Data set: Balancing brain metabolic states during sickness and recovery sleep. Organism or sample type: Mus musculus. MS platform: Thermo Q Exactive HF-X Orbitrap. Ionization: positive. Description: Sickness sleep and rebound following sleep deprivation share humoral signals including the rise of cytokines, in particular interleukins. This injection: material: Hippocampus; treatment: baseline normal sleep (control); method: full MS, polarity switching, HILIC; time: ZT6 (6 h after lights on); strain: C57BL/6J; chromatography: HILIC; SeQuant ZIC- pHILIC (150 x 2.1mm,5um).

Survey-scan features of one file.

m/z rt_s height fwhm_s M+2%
348.017 525 1.1e6 12 -
325.153 525 1.0e6 15 -
65.786 526 1.4e6 8 -
238.958 527 1.0e6 10 -
115.050 528 2.7e6 12 -
87.016 528 2.0e6 12 -
87.017 528 1.8e6 12 -
343.164 529 3.9e6 16 -
349.067 529 3.6e6 10 -
370.052 529 1.1e6 10 -
426.047 531 2.2e6 6 -
72.055 531 1.3e6 9 -
261.144 532 3.2e6 8 -
84.044 532 3.0e6 4 -
255.145 533 2.3e6 7 -
110.027 533 2.3e6 7 -
655.153 533 1.4e6 4 -
113.000 533 1.1e6 11 -
346.046 533 9.2e5 14 -
83.060 534 4.9e6 8 -
120.065 535 2.5e6 7 -
189.123 535 2.5e6 6 -
519.178 535 1.0e6 9 -
77.021 536 3.9e6 10 -
123.055 536 3.6e6 11 -
309.089 536 3.5e6 8 -
77.022 536 3.0e6 10 -
162.022 536 2.0e6 13 -
142.032 536 1.9e6 8 -
291.064 536 1.8e6 8 -
147.043 536 1.1e6 8 -
536.165 536 1.1e6 19 -
290.080 536 1.0e6 12 -
304.114 536 1.0e6 6 -
524.057 536 8.8e5 9 -
73.789 536 5.5e5 7 -
233.059 537 3.8e6 10 -
542.068 537 2.7e6 8 -
147.083 537 2.1e6 6 -
245.059 537 1.2e6 9 -
147.049 537 1.1e6 4 -
428.036 537 1.0e6 9 -
172.080 537 9.6e5 10 -
147.071 538 5.1e6 10 -
294.148 538 9.2e5 6 -
358.164 539 1.5e6 11 -
213.093 539 7.8e5 8 -
112.039 539 6.7e5 13 -
73.065 539 4.5e5 10 -
79.021 539 4.0e5 12 -
166.097 541 6.3e5 12 -
147.596 542 1.5e6 8 -
146.559 542 1.5e6 8 -
75.031 542 5.0e5 9 -
130.062 543 5.0e6 7 -
87.044 543 4.9e6 3 -
330.072 543 4.5e6 17 -
85.028 543 2.6e6 11 -
169.058 543 2.4e6 8 -
454.160 543 1.1e6 10 -
85.041 543 7.0e5 10 -
130.053 545 5.5e6 4 -
130.053 545 4.6e6 11 -
133.061 545 4.1e6 10 -
172.060 545 8.0e5 11 -
214.099 545 7.4e5 141 -
213.094 545 5.7e5 14 -
148.586 545 5.5e5 7 -
212.070 545 5.1e5 39 -
149.057 546 3.2e6 9 -
104.068 546 3.1e6 8 -
131.034 546 1.8e6 9 -
89.055 546 5.9e5 10 -
367.149 547 1.8e6 10 -
148.051 547 1.5e6 8 -
190.118 547 1.4e6 8 -
295.113 547 1.2e6 7 -
136.064 547 7.9e5 10 -
425.044 547 5.4e5 10 -
148.065 548 5.3e6 6 -
148.065 548 3.4e6 4 -
490.176 548 2.3e6 7 -
360.149 548 1.8e6 10 -
170.042 548 1.8e6 8 -
365.105 548 1.4e6 8 -
148.069 548 1.2e6 8 -
130.159 548 1.1e6 85 -
212.121 548 4.9e5 7 -
80.049 549 4.5e6 11 -
82.065 549 2.5e6 12 -
128.070 549 1.9e6 10 -
247.166 549 5.9e5 88 -
68.049 551 2.3e6 8 -
207.134 551 1.2e6 7 -
446.186 551 7.7e5 4 -
251.123 551 7.3e5 6 -
104.380 551 5.9e5 8 -
537.166 551 5.8e5 23 -
103.763 551 5.0e5 11 -
544.457 551 4.4e5 120 -
126.022 551 4.0e5 10 -
90.055 552 5.1e6 10 -
315.158 552 3.0e6 10 -
491.156 552 5.2e5 7 -
184.092 553 3.8e6 23 -
326.022 553 3.1e6 8 -
184.066 553 2.9e6 9 -
86.096 553 2.1e6 4 -
184.081 553 1.3e6 14 -
184.059 553 1.2e6 9 -
87.037 553 1.1e6 8 -
427.105 553 1.1e6 7 -
184.086 553 1.0e6 9 -
86.062 553 8.5e5 4 -
119.090 553 3.8e5 10 -
304.248 553 3.3e5 7 -
185.070 554 3.2e6 11 -
206.055 554 2.1e6 11 -
389.121 554 8.0e5 7 -
491.077 554 7.6e5 4 -
314.146 554 5.1e5 10 -
249.185 554 3.5e5 7 -
125.000 555 5.3e6 11 -
104.079 555 5.0e6 7 -
183.349 555 6.4e5 7 -
123.117 555 6.1e5 23 -
279.118 556 4.8e6 8 -
395.161 556 1.3e6 8 -
423.074 556 1.1e6 7 -
245.113 556 7.1e5 8 -
265.103 556 6.7e5 9 -
156.042 556 6.6e5 12 -
184.801 556 6.0e5 14 -
74.060 556 5.3e5 120 -
190.049 556 4.0e5 26 -
610.184 556 2.6e5 9 -
184.084 557 1.1e6 11 -
158.041 557 8.5e5 6 -
175.377 557 3.9e5 6 -
399.129 558 2.4e6 9 -
158.028 558 1.4e6 12 -
345.071 558 5.5e5 6 -
263.050 558 4.6e5 27 -
359.121 558 4.4e5 7 -
158.038 558 3.7e5 8 -
144.066 560 3.1e6 7 -
70.029 560 3.0e6 10 -
134.048 560 2.7e6 10 -
198.052 560 2.6e6 9 -
455.064 560 1.6e6 6 -
213.094 560 4.4e5 10 -
238.951 560 3.6e5 9 -
431.119 561 5.7e6 8 -
98.024 561 5.4e6 9 -
177.053 561 3.5e6 11 -
351.103 561 3.3e6 8 -
214.011 561 1.8e6 11 -
439.104 561 1.3e6 7 -
285.105 561 1.0e6 8 -
210.087 561 1.0e6 6 -
345.105 561 9.1e5 8 -
646.174 561 8.9e5 4 -
98.060 561 6.7e5 9 -
384.008 561 5.8e5 9 -
242.059 561 5.7e5 6 -
91.049 561 4.8e5 6 -
391.284 561 4.8e5 14 -
438.108 561 4.6e5 7 -
139.112 561 4.4e5 34 -
427.150 561 3.8e5 10 -
251.087 562 5.3e6 7 -
134.047 562 3.8e6 8 -
238.045 562 3.4e6 11 -
134.032 562 3.4e6 10 -
134.057 562 3.4e6 8 -
136.049 562 3.3e6 10 -
138.058 562 2.1e6 9 -
373.085 562 1.7e6 10 -
134.033 562 1.6e6 12 -
193.082 562 1.5e6 8 -
275.052 562 6.6e5 7 -
175.071 562 6.3e5 9 -
157.061 562 5.8e5 11 -
294.040 562 5.2e5 8 -
176.736 562 5.0e5 12 -
111.055 562 4.3e5 12 -
107.053 563 2.5e6 8 -
83.060 563 1.8e6 15 -
176.048 563 1.3e6 12 -
320.036 563 8.7e5 11 -
314.103 563 6.4e5 7 -
446.119 563 5.2e5 32 -
108.054 563 4.8e5 8 -
175.378 563 4.4e5 8 -
92.046 563 4.1e5 7 -
133.595 563 2.9e5 8 -
176.042 564 1.0e6 10 -
106.059 564 6.8e5 9 -
309.129 564 6.6e5 7 -
150.076 564 6.6e5 10 -
